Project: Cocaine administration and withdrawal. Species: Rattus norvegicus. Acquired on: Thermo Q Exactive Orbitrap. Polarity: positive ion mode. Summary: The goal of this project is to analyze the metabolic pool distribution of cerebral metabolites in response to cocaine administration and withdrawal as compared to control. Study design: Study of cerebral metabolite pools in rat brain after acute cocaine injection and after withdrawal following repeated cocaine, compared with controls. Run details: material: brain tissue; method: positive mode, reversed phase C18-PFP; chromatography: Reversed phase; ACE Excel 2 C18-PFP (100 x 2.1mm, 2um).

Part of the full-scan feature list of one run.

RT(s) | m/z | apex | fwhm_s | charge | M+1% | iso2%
59 | 360.6 | 1.0e5 | 2 | 1 | 20 | -
59 | 177.9 | 9.2e4 | 3 | - | - | -
59 | 179.0 | 3.3e4 | 3 | - | - | -
59 | 486.9 | 1.3e5 | 2 | 1 | 16 | -
59 | 360.0 | 6.5e4 | 2 | - | - | -
59 | 318.9 | 4.0e4 | 2 | - | - | -
59 | 388.8 | 3.9e4 | 2 | 1 | 7 | -
60 | 311.9 | 1.2e5 | 2 | 1 | 17 | -
60 | 212.1 | 7.6e4 | 2 | 1 | 26 | -
60 | 425.0 | 4.6e4 | 2 | 1 | 25 | -
60 | 233.1 | 3.3e4 | 6 | - | - | -
60 | 311.3 | 3.2e4 | 3 | - | - | -
60 | 158.3 | 3.1e4 | 2 | - | - | -
60 | 265.1 | 6.7e4 | 2 | 1 | 20 | -
60 | 157.1 | 5.7e4 | 2 | - | - | -
60 | 242.6 | 4.1e4 | 3 | - | - | -
60 | 238.1 | 3.9e4 | 2 | - | - | -
60 | 273.8 | 3.6e4 | 3 | - | - | -
61 | 946.1 | 1.0e5 | 2 | 1 | 39 | 18
61 | 947.0 | 4.4e4 | 4 | 1 | 42 | 17
61 | 219.1 | 6.2e4 | 3 | - | - | -
61 | 837.4 | 5.9e4 | 1 | - | - | -
62 | 926.7 | 4.3e4 | 5 | - | - | -
62 | 217.2 | 1.3e5 | 3 | 1 | 15 | -
62 | 148.1 | 7.5e4 | 3 | - | - | -
63 | 205.2 | 3.9e4 | 8 | - | - | -
63 | 245.1 | 1.3e5 | 2 | - | - | -
63 | 324.0 | 1.5e5 | 2 | 1 | 20 | -
63 | 810.8 | 8.0e4 | 4 | 1 | 38 | 15
63 | 845.3 | 6.8e4 | 4 | - | - | -
63 | 882.0 | 4.3e4 | 4 | 1 | 58 | 19
63 | 856.2 | 4.2e4 | 2 | 1 | 55 | 24
63 | 228.0 | 3.2e4 | 3 | - | - | -
64 | 247.1 | 3.7e4 | 2 | - | - | -
64 | 641.6 | 3.6e4 | 2 | 1 | 56 | -
64 | 454.2 | 3.2e4 | 2 | 1 | 32 | -
64 | 227.4 | 4.5e4 | 4 | - | - | -
65 | 168.2 | 7.0e4 | 3 | - | - | -
65 | 167.1 | 4.5e4 | 3 | - | - | -
65 | 204.2 | 5.5e4 | 2 | - | - | -
65 | 252.2 | 4.8e4 | 2 | - | - | -
66 | 338.8 | 1.5e5 | 2 | 1 | 20 | -
66 | 203.1 | 9.3e4 | 2 | - | - | -
66 | 192.1 | 4.9e4 | 2 | - | - | -
66 | 108.2 | 3.3e4 | 2 | - | - | -
66 | 230.0 | 3.1e4 | 2 | - | - | -
66 | 997.3 | 1.0e5 | 2 | - | - | -
66 | 996.3 | 6.4e4 | 2 | - | - | -
66 | 261.9 | 4.0e4 | 2 | - | - | -
66 | 292.2 | 3.5e4 | 2 | - | - | -
66 | 186.1 | 1.2e5 | 2 | - | - | -
66 | 845.4 | 1.0e5 | 2 | - | - | -
66 | 927.8 | 5.9e4 | 2 | 1 | 42 | 15
66 | 226.8 | 5.1e4 | 2 | - | - | -
66 | 935.9 | 4.7e4 | 4 | - | - | -
66 | 109.1 | 3.8e4 | 3 | - | - | -
66 | 201.3 | 3.5e4 | 3 | - | - | -
66 | 371.1 | 3.5e4 | 3 | - | - | -
66 | 129.2 | 3.1e4 | 9 | - | - | -
67 | 352.9 | 9.7e4 | 2 | 1 | 20 | -
67 | 261.0 | 6.3e4 | 1 | - | - | -
67 | 933.1 | 4.9e4 | 2 | - | - | -
67 | 671.1 | 4.8e4 | 2 | - | - | -
67 | 924.3 | 4.7e4 | 3 | - | - | -
67 | 857.5 | 4.0e4 | 2 | 1 | 48 | -
67 | 849.1 | 3.5e4 | 3 | 1 | 35 | -
67 | 840.5 | 1.1e5 | 2 | 1 | 20 | 12
67 | 176.1 | 9.6e4 | 1 | - | - | -
67 | 839.6 | 8.4e4 | 1 | - | - | -
67 | 925.0 | 7.5e4 | 2 | 1 | 44 | -
67 | 352.7 | 6.0e4 | 4 | 1 | 33 | -
67 | 200.6 | 3.4e4 | 3 | - | - | -
68 | 999.5 | 3.5e4 | 2 | - | - | -
68 | 916.2 | 3.4e4 | 2 | 1 | 65 | -
68 | 908.0 | 3.1e4 | 3 | - | - | -
68 | 107.3 | 8.5e4 | 2 | - | - | -
68 | 908.6 | 4.9e4 | 2 | - | - | -
68 | 487.6 | 4.4e4 | 3 | - | - | -
68 | 823.0 | 3.6e4 | 3 | - | - | -
68 | 301.8 | 9.8e4 | 2 | 1 | 21 | -
68 | 485.5 | 8.4e4 | 3 | - | - | -
68 | 984.1 | 7.1e4 | 1 | - | - | -
68 | 136.2 | 6.5e4 | 1 | - | - | -
68 | 303.9 | 6.4e4 | 3 | - | - | -
68 | 213.0 | 4.8e4 | 2 | 1 | 25 | -
68 | 823.9 | 4.7e4 | 2 | 1 | 49 | -
68 | 301.1 | 4.2e4 | 2 | - | - | -
69 | 990.1 | 7.0e4 | 2 | - | - | -
69 | 297.7 | 1.5e5 | 2 | 1 | 26 | -
69 | 316.8 | 1.1e5 | 2 | 1 | 17 | 16
69 | 261.2 | 8.5e4 | 2 | - | - | -
69 | 285.9 | 6.2e4 | 2 | 1 | 24 | -
69 | 288.9 | 4.9e4 | 2 | 1 | 26 | -
70 | 247.2 | 1.2e5 | 2 | 1 | 17 | -
70 | 250.1 | 9.6e4 | 2 | 1 | 25 | -
70 | 131.1 | 9.3e4 | 3 | - | - | -
70 | 415.7 | 7.6e4 | 2 | - | - | -
70 | 258.2 | 7.2e4 | 2 | - | - | -
70 | 262.1 | 4.4e4 | 3 | - | - | -
70 | 215.1 | 4.3e4 | 2 | - | - | -
